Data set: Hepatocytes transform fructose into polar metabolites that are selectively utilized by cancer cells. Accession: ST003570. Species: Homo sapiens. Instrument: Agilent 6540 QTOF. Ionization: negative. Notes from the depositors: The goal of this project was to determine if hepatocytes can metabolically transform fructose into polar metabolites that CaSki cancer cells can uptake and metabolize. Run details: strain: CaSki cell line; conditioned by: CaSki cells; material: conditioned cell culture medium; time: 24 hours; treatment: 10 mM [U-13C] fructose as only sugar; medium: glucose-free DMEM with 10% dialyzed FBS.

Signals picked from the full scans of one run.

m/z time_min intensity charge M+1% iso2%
1049.995 0.16 6.2e2 - - -
378.890 0.18 7.7e2 - - -
1056.658 0.19 7.7e2 - - -
1064.642 0.19 7.2e2 - - -
579.809 0.19 6.0e2 - - -
132.868 0.19 5.8e2 - - -
330.984 0.23 5.4e2 - - -
196.941 0.24 9.1e2 - - -
338.906 0.24 9.0e2 - - -
864.726 0.24 6.5e2 - - -
1020.005 0.24 6.3e2 - - -
944.014 0.26 7.5e2 - - -
461.903 0.26 7.4e2 - - -
1064.653 0.26 6.4e2 - - -
1226.586 0.26 5.6e2 - - -
149.006 0.28 8.3e2 - - -
838.055 0.28 7.6e2 - - -
295.911 0.29 1.0e3 - - -
135.952 0.29 7.0e2 - - -
95.981 0.31 1.1e3 - - -
726.759 0.31 8.2e2 - - -
124.973 0.31 7.6e2 - - -
905.700 0.33 9.0e2 - - -
984.668 0.33 8.0e2 - - -
150.098 0.34 8.8e2 - - -
1044.635 0.34 7.9e2 - - -
767.418 0.34 6.9e2 - - -
1090.626 0.34 6.3e2 - - -
1019.983 0.34 6.3e2 - - -
1077.301 0.34 5.9e2 - - -
186.979 0.34 5.5e2 - - -
325.185 0.36 9.4e2 - - -
117.954 0.36 7.7e2 - - -
1055.303 0.36 6.8e2 - - -
328.905 0.38 1.1e3 - - -
348.876 0.38 1.1e3 - - -
802.748 0.38 6.6e2 - - -
494.977 0.39 9.1e2 - - -
982.008 0.39 7.9e2 - - -
640.788 0.39 7.5e2 - - -
1006.660 0.39 5.9e2 - - -
253.222 0.39 5.8e2 - - -
966.668 0.39 5.5e2 - - -
991.664 0.41 7.8e2 - - -
296.915 0.41 6.7e2 - - -
330.901 0.41 6.4e2 - - -
838.062 0.41 6.2e2 - - -
237.126 0.41 6.1e2 - - -
758.751 0.41 5.9e2 - - -
900.714 0.41 5.9e2 - - -
1077.317 0.41 5.7e2 - - -
135.946 0.43 7.7e2 - - -
196.868 0.43 7.1e2 - - -
1001.327 0.43 6.5e2 - - -
1183.597 0.43 5.6e2 - - -
428.839 0.44 7.9e2 - - -
620.788 0.44 7.0e2 - - -
1097.644 0.44 5.6e2 - - -
152.007 0.44 5.6e2 - - -
107.935 0.46 7.7e2 - - -
134.868 0.46 6.0e2 - - -
1118.641 0.46 5.8e2 - - -
1037.674 0.46 5.4e2 - - -
168.966 0.48 1.5e3 - - -
280.987 0.48 9.3e2 - - -
971.342 0.48 8.8e2 - - -
559.823 0.48 8.4e2 - - -
330.908 0.48 7.3e2 - - -
808.068 0.48 6.3e2 - - -
1011.660 0.48 6.0e2 - - -
994.942 0.48 5.6e2 - - -
312.011 0.48 5.5e2 - - -
1089.638 0.48 5.4e2 - - -
685.782 0.49 1.4e3 - - -
494.970 0.49 8.2e2 - - -
185.975 0.49 7.3e2 - - -
408.856 0.49 6.4e2 - - -
754.748 0.49 5.6e2 - - -
426.839 0.51 8.5e2 - - -
673.775 0.51 7.8e2 - - -
176.845 0.51 6.5e2 - - -
214.834 0.51 6.3e2 - - -
121.997 0.51 6.2e2 - - -
1044.661 0.53 6.0e2 - - -
865.387 0.53 6.0e2 - - -
1090.631 0.53 6.0e2 - - -
1248.573 0.53 5.5e2 - - -
1097.625 0.56 6.0e2 - - -
296.910 0.56 5.9e2 - - -
794.739 0.56 5.8e2 - - -
594.965 0.56 5.5e2 - - -
294.185 0.58 7.4e2 - - -
346.877 0.59 1.2e3 - - -
149.004 0.59 8.1e2 - - -
1117.632 0.59 7.4e2 - - -
143.031 0.59 6.2e2 - - -
802.739 0.59 6.1e2 - - -
1060.637 0.59 5.8e2 - - -
194.990 0.61 1.9e3 - - -
844.737 0.61 9.6e2 - - -
230.987 0.61 8.5e2 - - -
135.951 0.61 6.5e2 - - -
171.102 0.61 5.8e2 - - -
367.886 0.63 1.4e3 - - -
124.001 0.63 9.0e2 - - -
58.033 0.63 7.3e2 - - -
484.851 0.63 6.4e2 - - -
673.770 0.64 1.0e3 - - -
905.705 0.64 9.1e2 - - -
408.858 0.64 9.0e2 - - -
852.717 0.64 8.4e2 - - -
172.966 0.64 7.3e2 - - -
490.966 0.64 7.1e2 - - -
878.709 0.64 6.7e2 - - -
885.697 0.66 7.5e2 - - -
620.788 0.66 6.4e2 - - -
970.687 0.68 9.2e2 - - -
135.948 0.68 8.3e2 - - -
295.913 0.68 7.5e2 - - -
339.203 0.68 7.3e2 - - -
272.025 0.68 6.2e2 - - -
127.898 0.68 5.4e2 - - -
168.966 0.69 1.1e3 - - -
294.178 0.69 6.2e2 - - -
954.667 0.69 5.8e2 - - -
644.968 0.69 5.7e2 - - -
944.939 0.69 5.4e2 - - -
640.781 0.71 8.2e2 - - -
994.942 0.71 8.1e2 - - -
355.880 0.71 6.2e2 - - -
117.956 0.73 8.0e2 - - -
128.037 0.73 7.3e2 - - -
132.872 0.73 6.3e2 - - -
348.871 0.74 9.0e2 - - -
142.016 0.74 7.9e2 - - -
938.689 0.74 6.8e2 - - -
1060.628 0.74 6.0e2 - - -
1150.624 0.74 6.0e2 - - -
180.842 0.74 5.8e2 - - -
906.029 0.74 5.5e2 - - -
984.666 0.76 6.8e2 - - -
1011.666 0.76 5.5e2 - - -
877.726 0.78 7.3e2 - - -
124.973 0.78 6.2e2 - - -
199.171 0.78 5.7e2 - - -
176.845 0.78 5.5e2 - - -
456.843 0.79 1.4e3 - - -
559.822 0.79 7.1e2 - - -
885.704 0.79 6.7e2 - - -
438.971 0.79 5.6e2 - - -
1047.318 0.79 5.4e2 - - -
620.787 0.81 8.2e2 - - -
799.738 0.81 8.1e2 - - -
734.744 0.81 8.1e2 - - -
196.870 0.81 5.9e2 - - -
143.108 0.81 5.5e2 - - -
1030.648 0.83 8.6e2 - - -
844.947 0.83 5.9e2 - - -
490.974 0.84 6.5e2 - - -
754.734 0.84 6.5e2 - - -
237.129 0.84 6.4e2 - - -
381.212 0.84 5.8e2 - - -
111.000 0.84 5.4e2 - - -
150.101 0.86 9.5e2 - - -
426.845 0.86 8.9e2 - - -
958.675 0.86 6.8e2 - - -
1052.636 0.88 1.3e3 1 41 -
982.003 0.88 9.5e2 - - -
1132.625 0.88 8.1e2 - - -
832.720 0.88 8.0e2 - - -
954.666 0.88 7.7e2 - - -
91.022 0.88 7.6e2 - - -
149.006 0.88 7.3e2 - - -
787.726 0.88 6.1e2 - - -
1072.621 0.88 6.0e2 - - -
381.204 0.89 8.6e2 - - -
378.893 0.89 8.1e2 - - -
280.990 0.89 7.2e2 - - -
241.220 0.89 6.3e2 - - -
648.769 0.89 6.0e2 - - -
132.871 0.89 5.5e2 - - -
401.868 0.91 5.9e2 - - -
330.907 0.91 5.7e2 - - -
771.751 0.93 6.8e2 - - -
456.839 0.94 1.5e3 - - -
324.979 0.94 1.3e3 - - -
966.667 0.94 6.7e2 - - -
355.871 0.94 6.0e2 - - -
840.705 0.96 1.6e3 - - -
230.988 0.96 8.7e2 - - -
172.961 0.96 8.6e2 - - -
640.791 0.96 8.3e2 - - -
238.929 0.96 7.5e2 - - -
176.848 0.98 7.7e2 - - -
681.753 0.98 6.7e2 - - -
701.757 0.98 6.5e2 - - -
984.663 0.98 5.7e2 - - -
206.056 0.98 5.6e2 - - -
799.737 0.99 6.2e2 - - -
206.949 1.01 1.1e3 - - -
